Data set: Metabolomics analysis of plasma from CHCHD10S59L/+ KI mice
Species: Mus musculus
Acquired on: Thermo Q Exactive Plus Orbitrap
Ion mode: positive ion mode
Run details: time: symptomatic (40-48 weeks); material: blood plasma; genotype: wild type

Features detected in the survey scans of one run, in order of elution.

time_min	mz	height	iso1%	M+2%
11.14	112.076	4.9e5	-	-
11.16	384.216	1.5e6	18	-
11.16	652.384	6.3e5	35	-
11.16	464.242	3.1e5	24	-
11.18	61.041	5.2e5	-	-
11.21	104.108	8.0e5	-	-
11.22	148.043	1.4e6	6	6
11.24	590.311	8.6e5	-	-
11.24	584.321	4.7e5	31	8
11.24	120.102	3.5e5	-	-
11.24	638.369	3.1e5	-	-
11.24	450.227	3.7e5	24	-
11.25	112.076	5.4e5	-	-
11.25	86.061	5.3e5	-	-
11.26	496.341	4.6e5	-	-
11.26	591.314	2.9e5	-	-
11.27	119.090	5.4e5	-	-
11.27	102.092	4.2e5	-	-
11.30	454.222	5.2e5	27	-
11.30	452.242	4.2e5	24	-
11.31	296.259	4.6e5	-	-
11.31	72.082	4.5e5	-	-
11.32	309.193	1.8e6	-	-
11.32	496.341	6.6e5	30	-
11.32	638.369	2.7e5	-	-
11.32	524.373	2.5e5	-	-
11.33	104.108	7.3e5	-	-
11.33	61.041	5.3e5	-	-
11.33	381.987	4.7e5	-	-
11.34	310.197	3.3e5	-	-
11.34	440.242	1.5e6	24	-
11.35	480.237	1.2e6	27	-
11.35	198.088	3.0e5	-	-
11.36	694.395	2.5e5	41	-
11.36	604.409	5.8e5	35	-
11.38	383.966	3.7e5	-	-
11.39	120.102	3.5e5	-	-
11.39	114.092	5.1e5	-	-
11.39	124.087	3.3e5	-	-
11.40	61.041	5.2e5	-	-
11.40	438.227	4.7e5	19	-
11.41	144.102	1.5e6	7	-
11.42	532.305	7.5e5	27	-
11.42	606.306	4.2e5	-	-
11.43	132.066	6.6e5	-	-
11.43	590.311	5.3e5	36	-
11.43	266.656	3.3e5	34	-
11.43	112.076	5.3e5	9	-
11.43	509.336	4.5e5	28	-
11.43	552.331	3.7e5	-	-
11.43	554.347	2.6e5	-	-
11.44	275.662	3.7e5	32	-
11.45	132.066	7.6e5	-	-
11.45	496.341	6.5e5	27	-
11.45	160.061	2.0e6	9	-
11.45	229.119	1.4e6	14	-
11.45	367.993	7.3e5	13	-
11.45	456.237	4.0e5	25	-
11.45	247.093	3.6e5	14	-
11.45	235.093	3.5e5	-	-
11.47	86.061	5.6e5	-	-
11.47	622.301	4.7e5	-	-
11.47	442.222	3.1e5	26	-
11.47	143.082	5.3e5	6	-
11.47	61.041	5.1e5	-	-
11.47	74.061	4.7e5	-	-
11.47	370.200	4.0e5	16	-
11.47	439.221	3.7e5	33	-
11.48	70.066	4.0e5	-	-
11.49	480.237	6.1e5	28	-
11.50	550.316	6.8e5	34	-
11.50	448.211	3.5e5	-	-
11.50	466.222	1.4e6	21	5
11.50	566.311	7.7e5	-	-
11.51	74.061	4.4e5	-	-
11.52	178.087	3.2e5	-	-
11.52	464.242	2.5e5	27	-
11.54	666.400	4.1e5	40	10
11.55	72.082	3.7e5	-	-
11.56	74.061	4.7e5	-	-
11.57	216.064	7.9e5	-	-
11.57	692.020	6.5e5	-	-
11.57	86.061	5.8e5	-	-
11.59	112.076	5.0e5	-	-
11.60	61.041	5.6e5	-	-
11.62	72.082	3.7e5	-	-
11.63	212.104	3.5e5	12	-
11.63	381.987	3.0e5	-	-
11.65	426.227	6.7e5	-	-
11.65	348.014	4.0e5	-	-
11.65	100.076	4.2e5	-	-
11.67	442.221	1.8e6	19	4
11.67	466.221	9.4e5	24	4
11.68	86.061	6.1e5	-	-
11.69	112.076	5.0e5	9	-
11.69	691.014	1.3e6	-	-
11.71	61.041	5.5e5	-	-
11.71	125.987	5.3e5	-	-
11.72	608.321	5.5e5	-	-
11.72	114.092	5.2e5	-	-
11.72	74.061	5.0e5	-	-
11.73	104.108	6.2e5	-	-
11.74	496.341	4.6e5	-	-
11.74	84.960	2.7e5	-	-
11.75	296.259	3.1e5	-	-
11.75	524.372	2.6e5	-	-
11.76	141.066	1.1e6	-	-
11.76	112.076	5.1e5	-	-
11.77	61.041	5.3e5	-	-
11.77	424.211	5.6e5	15	-
11.77	638.369	4.3e5	-	-
11.79	496.341	3.1e5	20	-
11.80	61.041	5.4e5	-	-
11.80	74.061	4.5e5	-	-
11.80	114.092	5.2e5	-	-
11.82	120.102	2.9e5	-	-
11.83	61.041	5.7e5	-	-
11.83	434.195	1.2e6	-	-
11.84	624.353	3.5e5	33	-
11.85	184.074	3.0e5	-	-
11.85	468.237	7.6e5	20	4
11.86	428.206	9.7e5	18	-
11.88	440.242	5.8e5	22	-
11.90	61.041	5.5e5	-	-
11.90	466.221	5.2e5	18	-
11.91	440.206	2.7e5	18	-
11.92	86.061	5.7e5	-	-
11.93	61.041	5.3e5	-	-
11.93	104.108	4.8e5	-	-
11.95	114.092	4.8e5	-	-
11.97	72.082	3.8e5	-	-
12.00	112.076	5.0e5	-	-
12.00	72.082	3.6e5	-	-
12.00	114.092	4.9e5	-	-
12.00	493.294	3.6e5	39	-
12.01	74.061	5.0e5	-	-
12.01	104.108	6.0e5	-	-
12.02	86.061	5.3e5	-	-
12.02	490.188	4.1e5	19	-
12.02	492.792	6.3e5	-	-
12.02	454.221	5.0e5	27	-
12.03	61.041	5.3e5	-	-
12.04	438.227	3.1e5	21	-
12.05	489.000	4.4e5	-	-
12.05	241.155	2.9e5	15	-
12.05	403.984	2.4e5	-	-
12.06	296.259	3.2e5	-	-
12.07	276.120	3.3e5	-	-
12.08	208.040	6.5e5	-	-
12.08	86.061	5.5e5	-	-
12.08	185.024	4.4e5	-	-
12.09	104.108	7.4e5	-	-
12.10	74.061	5.1e5	-	-
12.11	100.076	3.4e5	-	-
12.12	476.291	1.5e6	-	-
12.12	420.179	4.2e5	24	-
12.14	112.076	4.9e5	-	-
12.15	112.979	2.9e5	-	-
12.16	474.782	2.6e5	52	-
12.16	84.960	1.1e6	-	-
12.17	61.041	5.7e5	-	-
12.19	120.102	3.2e5	-	-
12.20	459.145	3.2e5	26	-
12.21	114.092	4.9e5	-	-
12.22	469.789	8.0e5	-	-
12.22	478.777	6.8e5	69	-
12.22	112.076	5.3e5	-	-
12.24	470.291	4.4e5	34	-
12.25	482.257	2.7e5	-	-
12.25	143.997	7.9e5	-	-
12.25	484.232	2.7e5	27	-
12.26	214.918	2.9e5	-	-
12.26	496.341	2.4e5	-	-
12.27	61.041	5.2e5	-	-
12.27	481.755	4.1e5	19	-
12.28	255.945	2.5e5	-	-
12.29	506.216	2.6e5	27	-
12.33	120.102	3.0e5	-	-
12.33	410.195	3.1e5	25	-
12.34	461.774	3.3e5	47	-
12.34	450.190	4.3e5	21	-
12.37	120.102	3.5e5	-	-
12.37	441.758	4.2e5	50	-
12.38	565.327	2.7e5	31	-
12.40	414.190	6.0e5	21	-
12.40	61.041	5.5e5	-	-
12.41	104.071	2.7e5	-	-
12.42	130.050	3.4e5	-	-
12.43	148.043	6.8e5	6	6
12.43	408.179	8.3e5	21	4
12.44	205.082	1.3e6	9	-
12.45	74.061	4.6e5	-	-
12.45	452.206	2.6e5	-	-
12.46	455.774	1.4e6	55	-
12.47	496.341	2.8e5	-	-
12.48	184.170	3.7e5	-	-
12.49	483.787	2.4e5	-	-
12.50	60.045	5.1e5	-	-
12.52	422.195	6.3e5	19	-
12.53	120.102	3.1e5	-	-
12.54	482.779	3.4e5	-	-
12.54	448.766	1.3e6	16	-
12.56	442.260	2.6e5	-	-
12.58	74.097	9.6e5	-	-
12.58	112.076	5.1e5	-	-
12.59	441.758	5.3e5	15	-
12.59	436.174	2.9e5	29	-
12.61	427.742	9.7e5	16	-
12.63	428.244	4.8e5	-	-
12.64	70.066	3.7e5	-	-
12.65	449.268	7.0e5	-	-
12.66	480.201	2.5e5	27	-
12.67	122.072	2.7e5	-	-
12.68	265.112	5.2e5	-	-
12.68	296.259	2.5e5	-	-
12.69	70.066	4.0e5	-	-
12.69	120.102	3.3e5	-	-
12.69	447.758	3.0e5	-	-
12.70	114.067	3.1e5	-	-
12.70	266.161	7.8e5	17	-
12.70	244.166	2.8e5	12	-
12.71	408.698	6.3e5	40	-
12.72	230.151	1.1e6	11	-
12.74	114.067	3.4e5	-	-
12.75	469.771	3.2e5	48	-
12.76	394.164	7.5e5	18	-
12.77	60.045	4.3e5	-	-
12.79	104.108	4.9e5	-	-
12.80	86.061	5.7e5	-	-
12.80	114.067	3.1e5	-	-
12.81	482.216	8.4e5	19	-
12.81	435.252	8.3e5	-	-
12.81	60.045	4.3e5	-	-
12.84	438.190	4.1e5	22	-
12.84	104.071	2.7e5	-	-
12.85	442.221	4.1e5	-	-
12.85	102.092	3.7e5	-	-
12.86	427.742	1.2e6	49	-
12.87	408.180	3.7e5	21	-
12.87	120.102	3.2e5	-	-
12.87	328.153	3.8e5	14	-
12.91	434.750	1.6e6	15	-
12.91	60.045	4.1e5	-	-
12.91	120.102	3.5e5	-	-
12.92	244.166	6.0e5	11	-
12.92	449.268	3.0e5	-	-
12.94	384.179	9.5e5	-	-
12.95	287.147	3.3e5	8	-
12.99	114.067	3.1e5	-	-
13.03	288.156	5.6e5	14	-
13.03	74.061	5.0e5	-	-
13.04	114.067	3.0e5	-	-
13.06	157.170	1.3e6	-	-
13.07	100.076	3.4e5	-	-
13.08	104.071	2.4e5	-	-
13.09	112.076	5.3e5	-	-
13.13	95.061	5.3e5	-	-
13.13	130.050	2.8e5	-	-
13.14	112.088	1.4e6	6	-
13.15	60.045	4.4e5	-	-
13.17	112.076	5.2e5	-	-
13.19	382.164	8.7e5	16	-
13.20	113.108	2.6e5	-	-
13.21	130.050	4.7e5	-	-
13.21	104.071	2.5e5	-	-
13.21	400.211	1.6e6	18	3
13.21	244.166	5.8e5	12	-
13.22	130.050	5.0e5	-	-
13.22	124.087	2.8e5	-	-
13.25	113.108	4.5e5	-	-
13.25	230.151	2.6e5	-	-
13.29	70.066	3.7e5	-	-
13.30	100.076	3.3e5	-	-
13.30	120.102	3.1e5	-	-
13.35	120.102	3.4e5	7	-
13.38	102.092	3.4e5	-	-
13.38	112.076	5.2e5	-	-
13.41	111.075	2.8e5	-	-
13.44	111.075	3.7e5	-	-
13.44	112.076	5.4e5	-	-
13.44	370.164	3.9e5	-	-
13.44	120.102	3.4e5	-	-
13.46	114.067	3.5e5	-	-
13.48	144.983	3.3e5	-	-
13.48	354.013	3.3e5	-	-
13.49	119.090	4.4e5	-	-
13.49	95.061	2.6e5	-	-
13.51	111.075	4.6e5	-	-
13.51	114.067	3.2e5	-	-
13.51	114.092	5.3e5	-	-
13.52	70.066	3.9e5	-	-
13.53	120.102	3.2e5	-	-
13.54	61.041	5.7e5	-	-
13.54	130.159	2.8e5	-	-
13.55	368.148	6.9e5	15	-
13.55	112.076	5.5e5	-	-
13.55	372.143	1.0e6	15	4
13.55	265.192	2.5e5	-	-
13.56	112.076	5.1e5	-	-
13.56	158.093	8.3e5	7	-
13.56	176.117	6.0e5	7	-
13.56	130.098	4.8e5	-	-
13.56	151.097	2.7e5	-	-
13.58	61.041	5.4e5	-	-
13.58	102.092	3.7e5	-	-
13.58	104.071	2.5e5	-	-
13.59	314.137	3.2e5	14	-
13.59	523.131	4.0e5	23	41
13.60	120.102	3.2e5	-	-
13.61	86.061	4.7e5	-	-
13.61	189.087	3.3e5	-	-
13.62	699.026	3.5e5	27	33
13.63	470.216	5.6e5	-	-
13.63	353.011	5.0e5	-	-
13.63	112.076	4.8e5	-	-
13.63	384.179	6.8e5	19	-
13.64	697.031	4.5e5	28	-
13.65	74.061	5.4e5	-	-
13.65	428.169	3.6e5	18	-
13.66	112.076	5.1e5	-	-
13.66	371.001	3.4e5	-	-
13.69	114.092	5.4e5	-	-
13.69	60.045	4.8e5	-	-
13.71	124.087	3.3e5	-	-
13.72	112.076	5.3e5	-	-
13.72	100.076	3.6e5	-	-
13.76	74.061	4.9e5	-	-
13.77	386.195	3.8e5	17	-
13.78	86.061	5.3e5	-	-
13.78	572.811	3.7e5	31	-
13.80	358.127	6.2e5	-	-
13.81	573.313	2.6e5	-	-
13.81	104.071	2.6e5	-	-
13.82	120.102	2.9e5	-	-
13.85	296.259	3.1e5	28	-
13.87	102.092	3.3e5	-	-
13.89	356.148	1.3e6	-	-
13.89	149.024	3.0e5	-	-
13.91	124.087	2.7e5	-	-
13.97	112.076	5.4e5	-	-
14.06	104.071	2.7e5	-	-
14.06	61.041	5.7e5	-	-
14.12	74.061	5.1e5	-	-
14.15	120.102	3.4e5	-	-
14.17	102.092	3.5e5	-	-
14.17	559.297	3.4e5	-	-
14.19	558.796	5.3e5	28	-
14.21	296.259	2.7e5	-	-
14.25	60.045	3.8e5	-	-
14.26	332.040	6.3e5	13	-
14.28	293.008	1.3e6	-	-
14.28	274.140	3.9e5	14	-
14.28	292.016	3.0e5	-	-
14.28	334.035	2.7e5	13	11
14.29	133.098	1.3e6	6	-
14.29	115.087	4.2e5	7	-
14.30	70.066	6.6e5	-	-
14.31	149.024	3.2e5	-	-
14.33	60.045	4.5e5	-	-
14.39	102.092	3.4e5	-	-
14.39	573.313	1.1e6	-	-
14.40	120.102	2.9e5	10	-
14.41	572.811	1.7e6	-	-
14.44	573.814	4.4e5	-	-
14.44	361.261	2.6e5	34	-
14.47	74.061	4.9e5	-	-
14.49	102.056	2.8e5	-	-
14.49	125.987	3.6e5	-	-
14.50	70.066	3.6e5	-	-
14.52	120.102	3.1e5	-	-
14.53	240.100	7.6e5	10	-
14.56	571.803	5.2e5	65	-
14.56	74.061	5.0e5	-	-
14.57	125.987	3.5e5	-	-
14.57	100.076	2.9e5	-	-
14.58	112.076	5.4e5	-	-
14.59	295.151	5.4e5	13	-
14.59	120.102	3.3e5	-	-
14.59	156.077	5.5e5	8	-
14.61	129.103	5.7e5	11	-
14.61	175.119	2.4e5	-	-
14.62	110.072	2.5e5	-	-
14.62	100.076	3.5e5	-	-
14.63	102.092	3.6e5	-	-
14.65	256.095	5.4e5	13	-
14.67	203.151	1.4e6	-	-
14.69	120.102	3.2e5	7	-
14.70	559.297	1.7e6	41	-
14.71	70.066	3.8e5	-	-
14.76	112.076	5.4e5	-	-
14.81	74.061	5.0e5	-	-
14.83	456.201	2.5e5	20	-
14.85	100.076	3.3e5	-	-
14.86	282.280	6.5e5	23	-
14.88	60.045	4.4e5	-	-
14.91	551.787	2.5e5	70	-
14.91	74.061	5.2e5	-	-
14.99	309.167	5.7e5	16	-
14.99	102.092	3.5e5	-	-
15.00	191.140	5.1e5	7	-
